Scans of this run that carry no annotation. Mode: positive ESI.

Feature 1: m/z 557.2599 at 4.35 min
masses = { 89.0610,133.0860,144.0796,146.0930,147.1205,155.1001,168.1084,177.1172,199.1251,243.1462,259.1569,397.7605,481.2794,555.2728 };
heights = { 38.9,100.0,18.9,17.5,11.6,20.3,11.1,28.8,20.8,13.2,13.4,11.3,11.8,21.5 };

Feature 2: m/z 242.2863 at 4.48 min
masses = { 95.0855,135.1217,142.1579,143.1650,147.1151,156.8871,163.1572,173.1346,181.1599,184.2058,186.2198,203.9370,242.2843 };
heights = { 5.6,8.4,17.6,4.4,4.4,7.3,7.3,7.0,7.5,6.8,11.9,6.1,100.0 };

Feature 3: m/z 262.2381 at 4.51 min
masses = { 96.9961,122.0747,123.0826,123.9767,133.0231,135.0428,161.0353,214.2136,231.0271,231.0894,244.2290,245.2234,262.2406 };
heights = { 3.5,6.1,5.5,2.7,3.2,3.7,3.0,17.9,7.3,3.8,5.1,3.5,100.0 };

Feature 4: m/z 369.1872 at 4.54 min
masses = { 94.0735,109.1023,132.0154,271.1938,278.1451,283.0309,307.1546,307.1848,310.1678,315.1737,353.1819,367.1759,367.2141,369.1906 };
heights = { 8.5,17.1,9.6,8.0,8.3,11.5,14.9,12.5,10.7,8.8,8.8,10.7,13.3,100.0 };

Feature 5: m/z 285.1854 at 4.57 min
masses = { 79.0561,121.0663,122.0667,123.0726,133.1010,147.1218,151.1098,159.1187,171.0789,173.0961,179.1407,267.1789,268.1770,285.1866 };
heights = { 5.7,100.0,12.2,9.5,8.9,12.4,8.5,8.4,7.2,9.7,5.9,10.4,9.0,79.2 };

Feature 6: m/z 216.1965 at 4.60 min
masses = { 113.1000,135.0073,156.1602,159.0338,165.0759,174.1835,175.1902,184.9720,198.1751,199.1719,200.8599,205.0545,216.1984 };
heights = { 7.2,6.6,7.2,6.9,5.2,22.7,7.5,10.2,6.9,6.6,6.1,11.0,100.0 };

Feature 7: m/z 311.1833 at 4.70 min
masses = { 81.0722,99.9877,108.0873,109.1025,114.0917,126.0986,251.1663,251.2073,252.1481,257.1655,266.9112,294.2112,309.1354,311.1821 };
heights = { 9.0,7.2,7.5,14.4,6.9,7.2,10.0,12.9,6.7,6.7,8.0,7.2,11.6,100.0 };

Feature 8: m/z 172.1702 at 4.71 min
masses = { 130.9617,172.1696 };
heights = { 3.2,100.0 };

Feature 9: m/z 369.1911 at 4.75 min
masses = { 79.0556,86.1052,132.0117,141.9871,153.1239,161.0962,167.1021,179.1098,185.9510,197.0304,227.1664,324.1991,347.9838,369.1938 };
heights = { 8.6,7.6,9.2,7.0,7.6,9.2,7.0,11.0,13.5,7.3,14.1,7.3,8.0,100.0 };

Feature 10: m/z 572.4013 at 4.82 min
masses = { 131.0694,133.0854,188.1047,189.1087,227.1659,247.1605,366.7634,436.2014,438.2064,555.3805,556.3776,569.2882,570.2596,572.3972 };
heights = { 57.4,52.2,24.4,25.7,25.2,20.9,21.3,20.4,100.0,36.5,21.7,21.7,22.2,50.4 };

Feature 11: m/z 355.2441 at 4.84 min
masses = { 101.1069,109.1052,123.0390,124.0893,125.1292,147.0528,151.1516,159.1159,203.1440,239.0675,295.0913,319.1855,321.1637,355.2474 };
heights = { 9.0,9.6,7.8,7.8,8.1,8.7,8.4,7.8,9.3,11.6,9.6,9.6,10.4,100.0 };

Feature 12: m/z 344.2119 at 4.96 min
masses = { 109.1015,111.1223,125.0546,133.1004,163.1407,196.1754,223.2051,281.2301,302.1760,307.2477,309.1962,327.2267,339.9843,344.2121 };
heights = { 15.1,17.8,13.5,10.8,13.0,14.6,11.9,11.9,15.1,14.1,16.8,12.4,15.1,100.0 };

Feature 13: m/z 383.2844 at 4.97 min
masses = { 161.1343,171.1388,172.1413,173.1494,203.1432,225.0044,261.1804,288.1566,365.2551,381.1878 };
heights = { 3.3,100.0,13.5,2.8,3.1,2.1,2.3,2.0,18.5,5.3 };

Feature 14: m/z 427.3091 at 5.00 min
masses = { 89.0599,133.0861,171.1385,172.1421,173.1485,215.1688,409.2783,410.2831 };
heights = { 4.3,3.2,100.0,10.5,2.1,2.3,14.3,4.6 };

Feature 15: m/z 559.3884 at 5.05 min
masses = { 89.0605,133.0865,171.1387,172.1421,177.1104,541.3568,542.3644,559.3891 };
heights = { 3.7,7.1,100.0,9.4,2.4,17.9,7.7,12.8 };

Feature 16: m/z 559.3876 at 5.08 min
masses = { 89.0603,133.0841,171.1385,172.1427,177.1143,303.2160,541.3597,542.3625,543.3683,559.3886 };
heights = { 4.1,4.9,100.0,9.4,3.0,2.7,18.8,4.8,2.6,13.1 };

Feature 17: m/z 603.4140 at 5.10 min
masses = { 89.0610,133.0868,171.1383,172.1418,177.1117,585.3804,586.3890,587.3948,603.4145 };
heights = { 5.7,7.2,100.0,8.7,2.4,15.3,4.0,2.9,15.0 };

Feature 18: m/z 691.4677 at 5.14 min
masses = { 89.0581,133.0850,171.1380,172.1410,184.1089,333.1585,391.2108,425.2617,492.3201,673.4381,674.4311,677.3247,687.2717,691.4664 };
heights = { 14.7,14.5,100.0,6.2,3.8,4.6,4.2,4.1,5.7,7.6,3.9,4.0,4.0,25.1 };

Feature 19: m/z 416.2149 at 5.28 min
masses = { 107.0852,119.0855,120.0892,135.0796,147.0673,161.1304,221.1563,281.1374,281.1742,416.2173 };
heights = { 2.6,100.0,10.7,10.2,4.1,3.0,3.2,2.6,2.0,2.5 };

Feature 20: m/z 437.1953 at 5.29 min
masses = { 117.0925,139.1048,164.1373,180.0183,220.1119,262.9894,267.0836,318.0386,367.0652,391.1606,405.1659,412.1150,431.1466,437.1911 };
heights = { 5.9,6.0,7.4,6.2,10.2,7.2,6.4,6.8,7.4,6.0,6.0,6.2,6.2,100.0 };

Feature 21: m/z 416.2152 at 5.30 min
masses = { 107.0866,119.0855,120.0885,121.0922,135.0799,161.1067,221.1550,235.1707,247.1002,355.1314,414.1662,416.2185 };
heights = { 4.1,100.0,12.3,3.1,19.0,2.0,7.3,2.1,2.4,3.0,2.8,4.8 };

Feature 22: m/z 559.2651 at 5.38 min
masses = { 188.1027,199.1474,250.1027,251.1087,276.1174,277.1262,292.1528,293.1553,318.1625,422.2178,440.2202,441.2228,466.1917,559.2631 };
heights = { 13.0,12.5,40.4,14.7,23.9,14.2,51.5,15.4,13.0,13.2,100.0,24.8,15.1,77.3 };

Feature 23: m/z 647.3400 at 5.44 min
masses = { 145.0851,155.0106,271.1692,301.1255,315.2392,335.1634,336.1690,337.1554,353.1740,511.1440,572.2753,606.0123,620.3701,644.0072 };
heights = { 11.2,8.0,19.8,7.3,7.1,100.0,34.4,10.5,18.0,7.7,19.2,8.5,7.3,9.3 };

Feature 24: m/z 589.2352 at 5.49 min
masses = { 87.0432,122.0615,133.0928,142.0787,145.0662,183.0601,185.0795,195.1219,288.2024,292.1139,333.2086,513.2769,514.2807,589.2309 };
heights = { 16.0,17.4,17.4,14.8,14.8,16.6,28.2,15.7,13.7,20.3,22.7,23.0,20.9,100.0 };

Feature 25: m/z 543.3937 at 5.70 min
masses = { 89.0593,199.1698,200.1722,201.1767,525.3644,526.3653,543.3954 };
heights = { 4.5,100.0,12.1,2.2,18.7,4.5,5.7 };

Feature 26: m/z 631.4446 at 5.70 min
masses = { 89.0605,133.0876,177.1086,199.1690,200.1737,613.4122,614.4242,631.4461 };
heights = { 4.9,8.6,2.4,100.0,13.4,8.8,3.0,14.9 };

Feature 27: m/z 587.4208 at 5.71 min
masses = { 89.0596,133.0850,177.1138,199.1702,200.1725,201.1664,404.2137,464.2362,569.3903,570.3947,584.2728,585.2738,587.4177 };
heights = { 4.0,6.7,2.3,100.0,10.1,2.8,2.1,2.2,10.6,5.0,8.9,3.6,9.5 };

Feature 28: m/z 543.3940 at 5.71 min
masses = { 89.0598,133.0863,177.1122,199.1698,200.1731,525.3654,526.3602,543.3931 };
heights = { 4.7,7.0,2.3,100.0,12.2,14.1,5.4,8.3 };

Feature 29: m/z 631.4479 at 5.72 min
masses = { 89.0597,133.0865,177.1099,199.1303,199.1694,200.1730,613.4172,614.4225,631.4438 };
heights = { 9.1,4.4,3.1,2.7,100.0,9.7,13.7,8.3,18.6 };

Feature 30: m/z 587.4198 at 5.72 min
masses = { 89.0608,133.0874,159.1158,199.1692,200.1720,201.1670,221.1421,569.3875,570.3911,584.2740,585.2733,587.4184 };
heights = { 6.6,6.6,2.6,100.0,15.5,2.5,2.3,13.8,4.8,13.2,2.8,14.3 };

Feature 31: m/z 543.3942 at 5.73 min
masses = { 133.0869,157.1206,177.1141,199.1697,200.1734,525.3643,526.3616,543.3922 };
heights = { 2.3,3.9,2.7,100.0,13.8,18.8,6.9,8.7 };

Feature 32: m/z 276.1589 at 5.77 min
masses = { 131.0715,146.0988,186.0955,187.1022,202.1187,203.1317,220.0936,226.2540,246.0648,246.1101,247.1150,260.1312,261.1313,262.1396 };
heights = { 19.9,13.2,18.5,21.2,22.5,16.6,27.1,18.5,16.6,25.8,21.9,100.0,38.4,18.5 };

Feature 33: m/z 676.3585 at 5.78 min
masses = { 89.0605,133.0844,199.1710,221.1390,299.2019,349.1792,350.1838,359.2204,367.1933,539.2935,599.3085,674.4758,674.5126,676.3521 };
heights = { 41.2,36.1,34.8,30.7,90.6,100.0,24.3,35.3,32.6,25.1,36.1,25.3,23.4,55.8 };

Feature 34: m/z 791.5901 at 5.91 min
masses = { 89.0586,117.0919,131.0720,133.0867,175.1340,177.1120,233.1746,407.3001,693.4744,694.4820,742.3878,773.5596,774.5613,791.5960 };
heights = { 19.0,68.7,27.0,49.7,50.0,31.9,41.7,13.5,32.2,35.6,14.1,41.7,16.3,100.0 };

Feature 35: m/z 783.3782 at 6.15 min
masses = { 89.0602,119.0866,133.0872,483.2728,543.2883,603.3174,721.3732,723.3505,779.3957,780.3889,780.5266,781.3987,781.4942,783.3804 };
heights = { 10.7,10.1,20.8,13.4,10.7,9.0,15.4,22.8,12.4,15.0,11.6,100.0,24.7,93.9 };

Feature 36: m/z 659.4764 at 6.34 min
masses = { 87.0445,89.0601,133.0857,177.1119,227.2009,228.2044,247.2069,291.2313,641.4458,642.4495,647.9300,656.4430,656.9419,659.4778 };
heights = { 3.3,15.0,17.2,8.4,100.0,15.8,4.2,3.8,8.5,3.3,5.3,12.3,7.3,16.0 };

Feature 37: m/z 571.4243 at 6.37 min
masses = { 89.0598,121.0651,133.0867,177.1125,221.1393,227.2008,228.2045,553.3954,554.3972,571.4246 };
heights = { 10.0,2.6,8.6,5.3,2.2,100.0,16.9,13.6,4.8,9.2 };

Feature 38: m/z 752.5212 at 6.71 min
masses = { 89.0598,103.0765,133.0851,573.3463,633.3641,689.3884,691.3955,693.3841,748.5697,749.4120,749.4662,749.5765,750.4222,752.5204 };
heights = { 5.2,1.5,3.4,1.5,2.2,1.9,2.2,1.8,4.6,2.2,1.5,4.0,2.3,100.0 };

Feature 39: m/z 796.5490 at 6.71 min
masses = { 89.0597,133.0873,147.1008,177.1140,178.1189,792.5930,793.4713,793.6042,794.5400,796.5474 };
heights = { 5.2,3.8,1.5,1.4,1.4,9.7,1.7,3.3,2.3,100.0 };

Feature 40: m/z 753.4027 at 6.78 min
masses = { 89.0598,133.0871,453.2966,513.3244,633.3615,693.3839,751.4308,751.5194,753.4055 };
heights = { 3.3,3.5,2.1,2.8,2.2,4.8,6.6,100.0,25.1 };

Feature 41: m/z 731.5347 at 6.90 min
masses = { 89.0607,133.0865,177.1125,255.2323,256.2366,257.2388,371.2963,431.3130,611.3781,671.4019,713.5078,714.5080,729.4713,731.5366 };
heights = { 11.8,11.4,5.8,100.0,20.6,3.4,3.1,3.8,3.8,3.4,7.8,3.7,4.8,26.9 };

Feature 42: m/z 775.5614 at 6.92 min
masses = { 87.0437,89.0602,133.0857,177.1127,255.2322,256.2358,257.2376,757.5300,758.5412,773.5205,775.5603 };
heights = { 2.8,9.4,12.0,4.0,100.0,19.8,2.7,5.4,2.5,2.5,20.3 };

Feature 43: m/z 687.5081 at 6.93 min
masses = { 89.0600,133.0854,147.1014,177.1124,255.2323,256.2354,669.4781,670.4808,687.5101 };
heights = { 7.3,10.5,3.2,5.0,100.0,19.4,12.1,4.2,27.0 };

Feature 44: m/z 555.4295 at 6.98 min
masses = { 89.0604,133.0864,255.2323,256.2350,257.2380,537.4001,538.4065,553.3363,555.4307 };
heights = { 5.6,4.5,100.0,18.6,2.5,15.8,2.8,5.7,7.7 };

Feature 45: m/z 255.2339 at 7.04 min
masses = { 83.0808,85.0988,97.0648,128.1081,133.0846,200.1893,211.9157,236.2461,239.1532,255.2323 };
heights = { 1.8,2.0,1.7,2.4,3.1,2.5,4.4,2.3,2.7,100.0 };

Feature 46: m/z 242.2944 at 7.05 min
masses = { 83.0851,85.1006,113.1320,183.1651 };
heights = { 27.7,100.0,21.0,28.6 };

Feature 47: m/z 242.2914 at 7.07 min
masses = { 81.0696,83.0835,85.1034,86.1068,99.1177,144.1345,155.0498,161.9727,171.0142,186.0830,186.1910,224.1890 };
heights = { 58.5,49.1,100.0,50.9,54.7,35.9,43.4,54.7,56.6,45.3,50.9,49.1 };

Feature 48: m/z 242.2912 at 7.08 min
masses = { 85.1018,109.1022,112.0522,117.0613,155.1839,184.1988 };
heights = { 100.0,61.5,48.1,44.2,51.9,53.8 };

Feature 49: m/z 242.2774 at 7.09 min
masses = { 85.1027,113.1296,116.1047,126.0482,127.1496,155.1812,168.9776,169.1948,232.0112 };
heights = { 100.0,16.8,17.4,20.0,13.6,12.3,16.8,17.4,18.1 };

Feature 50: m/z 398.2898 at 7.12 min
masses = { 117.0546,121.0675,133.0845,147.1153,165.0888,165.1586,183.1038,237.1448,247.9024,255.1248,279.2183,291.2287,352.3575,398.2955 };
heights = { 100.0,54.8,47.9,46.6,58.9,46.6,89.1,79.4,49.3,71.2,50.7,57.5,47.9,50.7 };

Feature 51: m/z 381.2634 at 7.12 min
masses = { 103.0733,109.1000,117.0529,133.0849,155.9965,163.1485,227.2091,253.9335,255.2315,256.1226,256.2285,335.2839,379.2432,381.2589 };
heights = { 16.6,14.9,16.0,16.0,16.0,17.1,24.0,18.9,16.6,17.1,33.7,16.6,20.6,100.0 };

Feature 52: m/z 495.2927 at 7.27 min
masses = { 81.0707,109.1003,121.1023,123.1223,133.0869,135.1196,161.1359,234.2274,259.2430,433.2945,435.2668,479.3968,493.3142,495.2922 };
heights = { 6.8,8.5,11.6,6.8,12.1,8.4,10.7,6.8,13.6,11.3,12.2,13.6,13.8,100.0 };

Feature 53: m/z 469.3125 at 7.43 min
masses = { 107.0715,109.1026,117.0925,155.0997,163.1509,177.1646,215.9949,256.9521,267.1369,283.2637,284.2702,287.2732,467.2967,469.3135 };
heights = { 7.5,8.3,6.3,6.5,7.3,5.6,6.0,7.5,6.1,9.4,9.4,6.0,6.1,100.0 };

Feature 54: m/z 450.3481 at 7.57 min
masses = { 88.0196,89.0643,95.0852,97.1033,98.9850,102.0657,117.0545,129.0793,235.1880,255.2316,256.2378,281.1604,350.3021,447.2874 };
heights = { 8.4,5.3,5.6,4.9,25.7,4.4,4.3,6.1,6.3,100.0,23.9,4.6,4.6,4.9 };

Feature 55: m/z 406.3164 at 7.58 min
masses = { 95.0514,113.0934,120.0883,137.1319,155.0110,211.2121,217.1962,255.2337,256.2379,257.2413,340.2568,342.1823,351.1731,403.2259 };
heights = { 6.0,8.3,5.6,12.0,6.2,7.2,5.8,100.0,31.7,6.5,5.8,8.1,10.7,5.8 };

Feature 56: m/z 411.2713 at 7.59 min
masses = { 93.0672,109.1027,135.1139,155.1426,162.9118,188.1728,291.2621,292.2676,338.7245,363.3014,371.3133,394.3731,395.3241,411.2704 };
heights = { 4.0,5.7,5.2,3.6,3.5,3.5,3.4,3.5,3.7,4.1,3.5,6.5,3.9,100.0 };

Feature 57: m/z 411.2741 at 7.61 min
masses = { 109.1046,141.0936,149.0992,195.1763,237.1614,249.2155,265.1422,289.2833,293.1419,302.0370,351.1665,375.3003,409.2886,411.2729 };
heights = { 6.8,2.6,3.4,2.3,2.8,3.2,2.5,3.7,4.0,3.3,2.1,2.6,17.4,100.0 };

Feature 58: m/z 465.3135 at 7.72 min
masses = { 89.0638,98.9896,147.1255,239.1485,289.2927,328.3074,405.2990,427.3741,449.3798,451.3667,463.3023,463.3366,463.4096,465.3188 };
heights = { 4.2,6.4,4.9,7.4,4.2,4.3,15.2,7.4,13.8,4.7,5.7,10.6,5.4,100.0 };

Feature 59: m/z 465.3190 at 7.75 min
masses = { 81.0723,117.0921,127.9662,135.1177,175.1500,243.1399,289.2907,291.2183,300.1338,404.2869,405.2995,406.3012,461.8690,465.3163 };
heights = { 3.2,4.3,3.2,3.5,3.5,3.2,4.5,3.2,3.2,3.6,27.5,8.0,4.4,100.0 };

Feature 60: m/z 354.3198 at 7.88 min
masses = { 83.0852,99.0613,101.0503,111.0631,127.0928,141.1668,145.1096,226.1342,313.2874,314.2950,331.3023,332.2981,333.3029,354.3189 };
heights = { 8.1,8.9,11.1,12.7,8.9,7.8,9.2,8.1,22.4,10.0,100.0,11.1,15.4,24.1 };

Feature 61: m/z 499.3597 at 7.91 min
masses = { 80.0552,117.0900,121.0669,207.2107,227.2010,231.0590,253.2020,279.1685,319.3007,325.2733,385.2972,427.3044,497.3458,499.3615 };
heights = { 3.6,3.9,3.8,4.0,4.0,3.9,3.9,4.5,4.0,4.0,6.0,6.2,26.4,100.0 };

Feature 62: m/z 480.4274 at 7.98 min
masses = { 85.1002,89.0607,91.0731,133.0843,141.1637,195.1207,239.1505,311.2882,313.3138,463.3977,464.4048,477.3271,478.3238,480.4338 };
heights = { 6.8,39.2,4.1,12.2,4.3,5.4,20.6,4.9,9.8,100.0,23.6,8.8,6.2,21.0 };

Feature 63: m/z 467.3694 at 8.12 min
masses = { 97.1030,133.0866,166.0960,181.1275,227.1631,227.2033,239.1523,267.1429,311.9236,313.1783,371.2307,405.2977,465.3193,467.3728 };
heights = { 3.9,3.9,5.0,4.4,4.1,5.2,5.0,7.8,3.8,4.4,3.9,7.1,42.4,100.0 };

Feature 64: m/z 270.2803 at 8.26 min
masses = { 129.0764,270.2787 };
heights = { 4.1,100.0 };

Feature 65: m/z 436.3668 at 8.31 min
masses = { 80.9751,98.9846,116.9949,149.1185,159.1341,194.9894,197.9721,227.1983,269.2835,283.2631,389.2790,392.3713,413.0359,419.2834 };
heights = { 4.4,100.0,12.0,5.9,2.9,4.2,4.5,3.2,5.2,3.0,4.0,4.4,2.9,4.0 };

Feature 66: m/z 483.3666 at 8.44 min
masses = { 87.0438,121.0715,175.1334,193.1961,205.1975,239.1792,315.1247,345.3085,349.3389,465.3911,479.9685,481.2639,481.3047,483.3633 };
heights = { 9.7,11.5,9.7,10.6,10.9,7.9,11.8,7.6,11.2,7.9,10.9,10.0,7.3,100.0 };

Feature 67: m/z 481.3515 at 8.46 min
masses = { 87.0461,89.0623,93.0700,95.0881,172.1360,175.1141,294.2359,322.1392,330.2973,385.3105,420.3480,465.3134,475.3578,481.3511 };
heights = { 5.0,5.0,4.5,4.1,4.3,3.9,4.8,5.0,4.1,4.3,5.5,5.4,4.5,100.0 };

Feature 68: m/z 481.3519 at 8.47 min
masses = { 89.0603,100.9889,199.1701,239.1811,363.3611,370.3151,381.3297,423.3469,442.8950,460.2812,462.3957,477.9155,479.2570,481.3503 };
heights = { 8.6,5.9,9.0,5.2,5.9,5.4,4.7,6.8,5.8,10.6,5.6,5.0,5.2,100.0 };

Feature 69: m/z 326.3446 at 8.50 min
masses = { 127.1150,131.0866,156.0938,156.1118,162.9036,201.1341,229.1945,240.0345,284.2423,284.2944,285.2654,285.2955,324.3686,326.3431 };
heights = { 3.8,5.4,4.7,3.6,3.6,4.0,2.7,3.8,5.8,100.0,4.8,22.6,2.7,14.8 };

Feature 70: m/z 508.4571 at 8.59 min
masses = { 89.0613,107.0678,133.0881,177.1139,204.1662,239.1476,297.3177,311.2964,341.3431,342.3374,491.4325,492.4336,493.4289,508.4613 };
heights = { 37.1,5.3,23.5,8.7,5.5,20.0,4.9,9.0,7.5,5.7,100.0,35.4,9.0,17.1 };

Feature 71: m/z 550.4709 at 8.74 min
masses = { 111.1163,112.0930,117.0919,123.1202,157.1041,177.1191,227.2662,298.3420,339.3271,340.3306,533.4312,534.4460,547.5079,550.4714 };
heights = { 15.3,11.1,17.0,10.8,12.5,11.5,11.1,18.1,100.0,13.9,22.9,13.9,19.1,11.1 };

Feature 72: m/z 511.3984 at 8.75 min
masses = { 85.0290,109.1020,141.1644,166.1287,227.1992,254.2592,283.1654,307.2577,355.0735,465.3804,493.3386,495.3546,509.3819,511.4019 };
heights = { 7.0,5.5,7.0,6.1,5.5,5.7,5.1,5.1,5.5,11.4,5.9,6.3,6.1,100.0 };

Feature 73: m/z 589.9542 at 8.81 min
masses = { 115.1134,117.0909,171.1387,172.1419,173.1557,175.1347,199.1695,200.1752,227.2019,228.2021,233.1732,255.2334,256.2337,310.3102 };
heights = { 10.5,10.0,64.3,5.6,6.0,10.0,78.3,9.3,100.0,12.4,3.9,75.7,14.8,4.8 };

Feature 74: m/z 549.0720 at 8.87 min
masses = { 99.0813,171.1373,175.1339,199.1710,200.1719,201.1745,227.2000,228.2062,255.2303,257.2443,296.2620,489.8011,532.4310,547.3819 };
heights = { 9.6,55.8,9.4,63.1,8.6,7.1,100.0,7.7,44.2,7.5,7.1,7.3,10.3,7.9 };

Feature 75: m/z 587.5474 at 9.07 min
masses = { 101.0954,117.0920,124.8668,159.1154,175.1291,186.1205,265.9412,308.1259,331.2249,527.4295,558.0174,585.4089,585.4714,587.5430 };
heights = { 17.6,21.8,16.0,12.1,16.0,18.2,13.7,15.6,13.7,12.4,21.8,12.7,43.0,100.0 };

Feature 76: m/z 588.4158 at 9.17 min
masses = { 81.0302,117.0920,146.1166,186.1260,244.1628,284.2709,297.8145,305.8650,380.2510,433.3451,458.8023,581.0745,585.8958,586.0580 };
heights = { 16.5,100.0,19.2,34.1,34.6,19.8,22.5,18.7,17.0,17.6,17.0,25.3,16.5,28.6 };

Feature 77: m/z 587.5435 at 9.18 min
masses = { 87.0454,87.0594,117.0923,157.1036,175.1306,186.1262,227.9350,254.1354,272.1795,558.0217,584.4579,585.4029,586.0301,587.5474 };
heights = { 8.4,8.6,13.7,10.6,10.4,14.8,8.6,9.7,7.9,20.8,12.4,8.2,16.6,100.0 };

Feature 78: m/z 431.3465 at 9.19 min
masses = { 98.9848,137.0618,151.0761,159.1331,165.0893,167.0686,174.1351,179.0993,191.1037,261.1926,267.1771,429.2718,429.3737,431.3477 };
heights = { 100.0,5.9,13.5,5.5,6.4,13.2,4.9,5.3,4.7,7.4,5.9,10.9,11.5,15.1 };

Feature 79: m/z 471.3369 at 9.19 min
masses = { 99.0787,137.1293,227.1946,229.0162,327.2336,373.7281,400.3974,423.3683,454.4137,466.5630,469.3307,469.3650,469.4110,471.3312 };
heights = { 6.3,8.9,6.7,6.3,8.6,10.2,5.4,6.3,5.1,7.6,5.4,16.5,5.7,100.0 };

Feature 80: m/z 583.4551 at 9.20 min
masses = { 87.0476,117.0919,133.0901,157.1009,157.1205,186.1223,233.1772,273.1826,284.2837,387.2627,535.5206,580.3873,581.4458,583.4577 };
heights = { 13.3,41.0,17.6,19.8,17.6,28.1,16.1,21.0,12.3,12.7,12.7,16.4,17.6,100.0 };

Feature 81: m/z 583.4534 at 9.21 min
masses = { 83.0375,105.0909,115.0770,117.0907,158.9175,175.1294,186.1218,203.1250,557.9928,580.3629,580.5701,581.3638,581.4368,583.4532 };
heights = { 4.1,4.9,4.9,19.1,6.6,8.8,17.6,5.1,4.7,5.0,5.0,7.2,89.5,100.0 };

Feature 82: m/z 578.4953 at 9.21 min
masses = { 87.0446,117.0901,173.0958,175.1339,227.2002,228.2046,287.1898,302.2323,324.2819,367.3557,368.3551,561.4831,575.4263,576.4203 };
heights = { 12.7,27.1,10.5,9.3,100.0,19.1,11.7,14.4,12.5,78.5,9.8,14.7,13.2,14.7 };

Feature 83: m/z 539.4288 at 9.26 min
masses = { 133.0854,267.2309,281.2869,282.2802,283.2619,294.2813,295.9318,299.3200,300.2732,314.1997,479.3236,536.6304,537.5324,539.4258 };
heights = { 4.7,5.3,5.3,35.3,5.5,5.3,7.7,12.2,5.5,5.3,6.6,5.3,37.6,100.0 };

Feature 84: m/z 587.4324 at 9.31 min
masses = { 95.0873,115.0695,117.0898,118.0952,147.8901,175.1334,204.1515,220.1080,233.1759,267.2598,326.2700,405.4229,558.0227,584.4498 };
heights = { 14.9,21.3,55.3,22.0,11.7,100.0,13.1,12.4,30.1,12.1,15.2,12.1,13.1,60.7 };

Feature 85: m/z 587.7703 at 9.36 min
masses = { 117.0939,147.0829,163.1488,199.1771,204.1548,262.1974,270.9905,306.2020,327.2835,329.9574,414.2809,428.8477,558.0296,586.0769 };
heights = { 100.0,28.0,31.0,28.0,49.0,31.0,28.0,26.0,28.0,26.0,40.0,27.0,27.0,41.0 };

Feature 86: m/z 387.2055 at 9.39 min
masses = { 124.1198,158.9602,221.1430,223.0621,225.0519,339.2228,341.1861,350.1407,369.3065,371.2328,385.2571,385.3005,387.2033 };
heights = { 4.2,6.1,6.4,7.4,8.5,6.9,10.1,9.6,5.0,10.1,17.5,12.7,100.0 };

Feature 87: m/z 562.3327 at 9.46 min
masses = { 281.2894,282.2801,299.3102,310.3085,311.3155,327.3436,515.3177,547.3419,559.3869,559.4261,559.5358,560.3833,560.5280,562.3273 };
heights = { 10.8,100.0,11.7,62.0,19.9,17.2,16.7,13.7,52.0,12.6,12.1,25.4,9.2,15.1 };

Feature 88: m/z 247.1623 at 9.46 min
masses = { 124.0872,148.0894,166.1152,189.1089,190.1154,199.1306 };
heights = { 100.0,15.8,7.6,12.6,6.2,5.0 };

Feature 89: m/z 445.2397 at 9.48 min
masses = { 140.0704,161.0796,181.1084,299.1674,327.1988,399.1570,413.6973,443.2149,443.2916,443.3531,445.2428 };
heights = { 7.4,4.5,7.2,7.4,6.7,4.7,5.4,4.0,9.2,12.8,100.0 };

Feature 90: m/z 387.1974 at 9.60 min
masses = { 96.0840,124.1227,224.7394,341.1859,354.3590,367.1615,367.2596,371.1879,371.2274,384.9905,385.2237,385.2507,385.3034,387.1986 };
heights = { 11.1,7.7,9.5,16.2,4.6,7.5,6.4,8.7,15.7,8.5,7.7,16.5,13.1,100.0 };

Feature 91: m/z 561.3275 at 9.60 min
masses = { 101.0733,161.1373,182.8192,254.1494,281.2991,282.2783,310.3057,311.3109,394.8735,515.3271,559.3868,559.4443,559.5059,561.3291 };
heights = { 7.9,8.4,10.9,7.7,10.4,16.6,16.6,7.0,8.2,9.8,58.1,14.1,21.1,100.0 };

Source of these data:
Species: Homo sapiens
MS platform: maXis impact HD
Method: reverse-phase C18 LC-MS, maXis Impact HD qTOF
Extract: 90% ethanol-water
Material: stool (fecal swab)
Project: American Gut Phase 1 - Metabolomics
Repository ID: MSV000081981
